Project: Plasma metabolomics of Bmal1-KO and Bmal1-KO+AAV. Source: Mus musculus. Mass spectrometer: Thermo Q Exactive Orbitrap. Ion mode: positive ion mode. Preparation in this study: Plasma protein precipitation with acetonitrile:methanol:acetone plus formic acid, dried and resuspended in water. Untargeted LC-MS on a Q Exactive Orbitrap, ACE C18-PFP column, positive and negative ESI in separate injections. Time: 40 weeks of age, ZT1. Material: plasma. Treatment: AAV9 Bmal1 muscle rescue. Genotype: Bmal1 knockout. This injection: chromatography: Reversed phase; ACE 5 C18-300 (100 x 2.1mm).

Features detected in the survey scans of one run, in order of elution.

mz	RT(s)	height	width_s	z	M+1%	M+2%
277.179	736	2.4e5	3	1	18	-
219.137	736	2.3e5	3	1	15	-
167.143	737	2.4e5	6	-	-	-
81.521	737	4.1e5	1	-	-	-
122.547	739	5.3e5	65	-	-	-
102.536	739	3.9e5	83	-	-	-
311.184	739	5.8e5	3	1	17	-
293.208	739	1.1e5	3	-	-	-
123.117	740	1.9e5	14	1	10	-
371.182	740	2.3e5	3	1	18	-
302.214	740	2.2e5	3	1	20	-
81.521	741	4.8e5	7	-	-	-
112.018	741	2.7e5	99	-	-	-
129.091	741	2.4e5	327	1	8	-
94.546	741	1.9e5	89	-	-	-
227.200	741	1.8e5	3	1	13	-
393.164	741	1.3e5	3	1	18	-
209.153	741	2.6e5	6	1	15	-
135.117	741	2.4e5	4	1	11	-
297.241	744	2.5e5	3	1	22	-
315.252	744	2.5e5	3	1	19	-
279.231	744	2.3e5	3	1	18	-
337.234	744	1.8e5	3	1	21	-
526.292	745	3.1e5	4	1	30	7
544.339	745	1.2e5	8	1	30	-
337.272	748	2.4e5	3	1	22	-
492.307	748	1.3e5	3	1	26	-
272.258	749	3.4e5	3	1	18	-
81.521	749	4.3e5	2	-	-	-
181.158	750	1.6e5	5	1	15	-
502.292	750	2.7e5	4	1	30	-
250.999	750	1.3e5	4	-	-	-
327.007	751	7.5e5	4	1	10	91
361.273	751	5.9e5	3	1	26	3
621.302	751	2.4e5	3	1	30	-
331.001	751	2.2e5	4	1	10	11
603.292	751	1.5e5	3	1	33	-
129.127	751	3.6e5	4	1	10	-
81.521	752	4.4e5	2	-	-	-
380.255	752	5.0e5	3	1	20	-
